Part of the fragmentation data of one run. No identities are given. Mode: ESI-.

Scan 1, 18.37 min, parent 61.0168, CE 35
[(60.992, 1000)]

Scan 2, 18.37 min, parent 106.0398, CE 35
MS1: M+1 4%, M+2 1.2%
[(106.040, 1000) | (65.013, 152) | (64.018, 113) | (79.029, 7) | (103.919, 5) | (66.945, 5)]

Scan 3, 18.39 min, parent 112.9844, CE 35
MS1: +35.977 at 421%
[(68.995, 1000) | (112.984, 53) | (71.024, 35)]

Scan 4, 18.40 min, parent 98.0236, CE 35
[(98.024, 1000) | (70.029, 50) | (66.009, 37) | (71.000, 23) | (60.969, 20) | (71.013, 19)]

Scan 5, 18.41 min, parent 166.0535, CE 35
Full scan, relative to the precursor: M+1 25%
[(166.054, 1000) | (79.956, 463) | (124.051, 81) | (97.040, 43) | (74.993, 35) | (81.045, 33) | (80.964, 31) | (123.055, 27) | (82.040, 25) | (125.035, 20)]

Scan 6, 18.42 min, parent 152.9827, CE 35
[(152.983, 1000) | (74.993, 166) | (134.960, 106) | (111.055, 32) | (82.029, 20) | (111.019, 19) | (52.998, 14) | (109.064, 14) | (112.014, 13)]

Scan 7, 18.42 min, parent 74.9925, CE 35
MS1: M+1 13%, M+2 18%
[(74.993, 1000)]

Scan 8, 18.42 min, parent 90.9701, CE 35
[(90.970, 1000) | (74.990, 98) | (50.002, 62) | (64.018, 16) | (59.966, 9)]

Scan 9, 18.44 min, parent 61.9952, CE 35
[(61.987, 1000) | (61.995, 438) | (60.992, 7)]

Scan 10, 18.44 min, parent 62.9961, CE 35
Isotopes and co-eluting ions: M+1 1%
[(62.996, 1000)]

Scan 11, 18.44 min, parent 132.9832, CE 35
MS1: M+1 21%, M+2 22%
[(132.983, 1000) | (74.993, 87) | (106.040, 13) | (93.000, 12) | (65.013, 8) | (91.029, 8)]

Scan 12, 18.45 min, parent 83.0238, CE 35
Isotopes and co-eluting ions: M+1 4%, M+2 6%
[(83.024, 1000) | (65.013, 15) | (65.997, 5)]

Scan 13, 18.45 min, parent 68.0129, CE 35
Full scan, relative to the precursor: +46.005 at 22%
[(68.013, 1000) | (50.002, 352) | (65.997, 30)]

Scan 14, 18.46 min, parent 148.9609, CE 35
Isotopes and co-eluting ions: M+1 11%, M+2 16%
[(148.961, 1000) | (74.993, 557) | (75.993, 13) | (106.040, 12)]

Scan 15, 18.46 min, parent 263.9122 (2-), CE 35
[(250.923, 1000) | (237.932, 957) | (215.937, 896) | (224.943, 837) | (259.927, 490) | (251.423, 396) | (259.428, 357) | (225.444, 357) | (263.913, 334) | (228.927, 330)]

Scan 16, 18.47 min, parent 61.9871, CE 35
[(61.987, 1000) | (61.995, 448) | (60.992, 9)]

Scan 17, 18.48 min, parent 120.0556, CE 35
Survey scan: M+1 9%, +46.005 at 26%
[(120.056, 1000) | (94.992, 58) | (65.013, 37) | (79.029, 36) | (76.911, 10) | (60.019, 9)]

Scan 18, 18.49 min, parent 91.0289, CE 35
[(91.029, 1000) | (74.990, 665) | (50.002, 237) | (59.966, 52) | (68.948, 30)]

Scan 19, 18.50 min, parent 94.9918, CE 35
[(76.969, 1000) | (94.992, 295)]

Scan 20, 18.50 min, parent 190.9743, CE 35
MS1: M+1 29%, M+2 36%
[(190.974, 1000) | (164.939, 40) | (132.983, 15) | (90.970, 14) | (150.959, 10) | (74.993, 8)]

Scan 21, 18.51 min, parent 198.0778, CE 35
[(171.067, 1000) | (172.976, 654) | (132.983, 641) | (74.993, 458) | (198.078, 316) | (65.013, 311) | (157.051, 285) | (156.056, 236) | (144.056, 223) | (93.033, 215)]

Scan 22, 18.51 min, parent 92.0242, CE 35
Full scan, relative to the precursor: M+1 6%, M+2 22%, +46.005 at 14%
[(65.013, 1000) | (92.024, 596) | (50.002, 65) | (51.006, 23)]

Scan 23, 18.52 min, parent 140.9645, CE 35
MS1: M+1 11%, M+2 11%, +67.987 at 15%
[(74.993, 1000) | (63.961, 40) | (99.055, 22)]

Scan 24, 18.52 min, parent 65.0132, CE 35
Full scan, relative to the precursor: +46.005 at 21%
[(65.013, 1000) | (64.006, 24)]

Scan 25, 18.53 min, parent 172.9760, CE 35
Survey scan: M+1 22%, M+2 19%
[(132.983, 1000) | (172.976, 915) | (74.993, 486) | (154.959, 199) | (90.970, 144) | (132.056, 116) | (146.035, 87) | (154.947, 73) | (119.024, 57) | (65.013, 55)]

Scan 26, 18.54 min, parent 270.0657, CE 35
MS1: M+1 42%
[(212.075, 1000) | (270.066, 546) | (265.918, 98) | (252.928, 65) | (194.033, 61) | (148.112, 55) | (64.969, 50) | (243.921, 45) | (63.961, 42) | (146.097, 30)]

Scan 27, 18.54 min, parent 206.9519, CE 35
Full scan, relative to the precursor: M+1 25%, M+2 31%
[(206.952, 1000) | (132.983, 68) | (74.993, 7) | (188.942, 5)]

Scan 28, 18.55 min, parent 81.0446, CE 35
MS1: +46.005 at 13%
[(81.045, 1000) | (65.013, 161) | (64.018, 48) | (51.989, 7)]

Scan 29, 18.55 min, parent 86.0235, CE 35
[(86.024, 1000) | (74.904, 81) | (81.868, 72) | (73.953, 68) | (81.871, 53)]

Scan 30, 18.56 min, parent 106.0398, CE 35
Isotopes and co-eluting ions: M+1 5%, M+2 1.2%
[(106.040, 1000) | (65.013, 149) | (64.018, 117) | (102.922, 11) | (79.029, 8) | (72.930, 8) | (92.043, 7) | (75.971, 7) | (81.110, 7)]

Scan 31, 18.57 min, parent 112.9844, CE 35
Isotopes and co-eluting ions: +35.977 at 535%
[(68.995, 1000) | (71.024, 33) | (112.985, 32)]

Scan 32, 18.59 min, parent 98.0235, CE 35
[(98.024, 1000) | (66.009, 44) | (60.915, 19) | (63.922, 19) | (70.029, 19) | (80.024, 17) | (65.888, 17)]

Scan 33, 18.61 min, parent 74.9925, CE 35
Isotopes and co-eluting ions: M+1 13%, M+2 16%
[(74.993, 1000)]

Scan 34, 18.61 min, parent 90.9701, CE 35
[(90.970, 1000) | (74.990, 100) | (50.002, 26) | (55.908, 8)]

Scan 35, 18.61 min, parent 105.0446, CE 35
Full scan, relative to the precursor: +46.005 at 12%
[(105.045, 1000) | (64.018, 276) | (65.013, 50) | (78.034, 31) | (76.990, 31) | (74.984, 17) | (71.875, 16) | (98.980, 14) | (91.914, 14)]

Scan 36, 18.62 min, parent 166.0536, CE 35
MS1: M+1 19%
[(166.054, 1000) | (79.956, 451) | (74.993, 64) | (124.051, 41) | (97.040, 39) | (80.964, 32) | (82.040, 20) | (90.009, 19) | (150.008, 19) | (81.045, 18)]

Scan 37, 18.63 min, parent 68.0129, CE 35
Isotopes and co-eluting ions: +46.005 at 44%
[(68.013, 1000) | (50.002, 326) | (65.997, 32)]

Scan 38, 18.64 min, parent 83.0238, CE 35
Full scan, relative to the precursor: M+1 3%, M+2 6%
[(83.024, 1000) | (65.013, 17) | (68.000, 6)]

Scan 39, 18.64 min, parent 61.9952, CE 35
[(61.987, 1000) | (61.995, 432) | (60.992, 7)]

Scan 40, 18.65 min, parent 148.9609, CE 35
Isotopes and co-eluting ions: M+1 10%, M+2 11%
[(148.961, 1000) | (74.993, 591) | (106.040, 18) | (75.993, 15) | (90.970, 13)]

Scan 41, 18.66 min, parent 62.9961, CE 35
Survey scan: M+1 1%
[(62.996, 1000)]

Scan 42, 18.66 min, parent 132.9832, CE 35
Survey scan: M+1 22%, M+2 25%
[(132.983, 1000) | (74.993, 77) | (65.013, 16) | (106.040, 13) | (91.029, 13) | (93.000, 13) | (67.029, 5)]

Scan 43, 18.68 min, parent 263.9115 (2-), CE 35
[(224.943, 1000) | (237.932, 964) | (250.923, 699) | (215.937, 556) | (259.927, 509) | (225.443, 405) | (263.912, 390) | (251.422, 370) | (238.433, 348) | (228.927, 312)]

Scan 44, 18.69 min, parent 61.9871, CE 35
[(61.987, 1000) | (61.995, 444) | (60.992, 7)]

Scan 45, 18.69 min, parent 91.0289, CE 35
[(91.029, 1000) | (74.990, 540) | (50.002, 257) | (64.018, 43) | (59.966, 36) | (79.115, 32) | (86.874, 29)]

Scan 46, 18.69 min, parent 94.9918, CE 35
[(76.969, 1000) | (94.992, 323)]

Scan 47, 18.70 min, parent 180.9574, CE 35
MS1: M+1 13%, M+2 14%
[(74.993, 1000) | (140.965, 507) | (158.975, 133) | (154.040, 67) | (82.040, 52) | (141.129, 32) | (74.959, 31) | (99.055, 31) | (160.058, 28) | (50.067, 24)]

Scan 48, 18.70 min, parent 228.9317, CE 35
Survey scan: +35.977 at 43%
[(74.993, 1000) | (224.943, 864) | (228.935, 729) | (202.947, 360) | (215.937, 339) | (206.952, 161) | (157.015, 155) | (226.970, 146) | (168.998, 142) | (133.051, 130)]

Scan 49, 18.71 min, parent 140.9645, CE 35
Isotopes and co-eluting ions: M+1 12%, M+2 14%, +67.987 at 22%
[(74.993, 1000) | (63.961, 42)]

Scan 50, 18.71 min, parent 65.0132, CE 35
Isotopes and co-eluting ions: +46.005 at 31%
[(65.013, 1000) | (64.006, 22)]

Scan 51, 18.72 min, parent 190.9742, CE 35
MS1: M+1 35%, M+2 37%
[(190.974, 1000) | (164.939, 43) | (90.970, 18) | (132.983, 15) | (150.959, 13) | (74.993, 5)]

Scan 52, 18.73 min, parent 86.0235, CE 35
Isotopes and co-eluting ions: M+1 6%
[(86.024, 1000) | (61.961, 66) | (55.006, 58) | (56.052, 57) | (50.045, 54)]

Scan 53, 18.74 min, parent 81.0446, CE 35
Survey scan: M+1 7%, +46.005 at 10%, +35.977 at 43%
[(81.045, 1000) | (65.013, 164) | (64.018, 51) | (74.911, 10)]

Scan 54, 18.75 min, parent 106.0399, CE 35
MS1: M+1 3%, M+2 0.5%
[(106.040, 1000) | (65.013, 156) | (64.018, 106) | (79.029, 7) | (67.046, 6) | (72.875, 5)]

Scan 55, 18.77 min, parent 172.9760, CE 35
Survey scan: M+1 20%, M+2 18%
[(132.983, 1000) | (172.976, 911) | (74.993, 511) | (154.959, 181) | (90.970, 118) | (132.056, 109) | (146.035, 96) | (154.947, 88) | (65.013, 80) | (119.024, 55)]

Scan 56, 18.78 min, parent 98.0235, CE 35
[(98.024, 1000) | (66.009, 31) | (80.024, 21) | (87.866, 18)]

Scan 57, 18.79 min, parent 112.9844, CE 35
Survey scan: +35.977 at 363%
[(68.995, 1000) | (71.024, 42) | (112.984, 35) | (86.024, 21)]

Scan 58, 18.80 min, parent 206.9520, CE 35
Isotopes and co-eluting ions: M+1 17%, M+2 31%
[(206.952, 1000) | (132.983, 65) | (74.993, 8)]

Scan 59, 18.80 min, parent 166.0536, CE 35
[(166.054, 1000) | (79.956, 448) | (124.051, 74) | (97.040, 53) | (74.993, 50) | (82.040, 44) | (81.045, 26) | (80.964, 24) | (90.009, 23) | (125.035, 19)]

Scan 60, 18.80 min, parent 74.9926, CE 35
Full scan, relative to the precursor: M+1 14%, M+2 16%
[(74.993, 1000)]

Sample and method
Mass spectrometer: Q Exactive
Sample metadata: material: standard mix of compounds in water; run type: standard; method: HILIC negative mode DDA; sample source: Standards; chromatography: HILIC; SeQuant ZIC- pHILIC (150 x 2.1mm,5um)
Study: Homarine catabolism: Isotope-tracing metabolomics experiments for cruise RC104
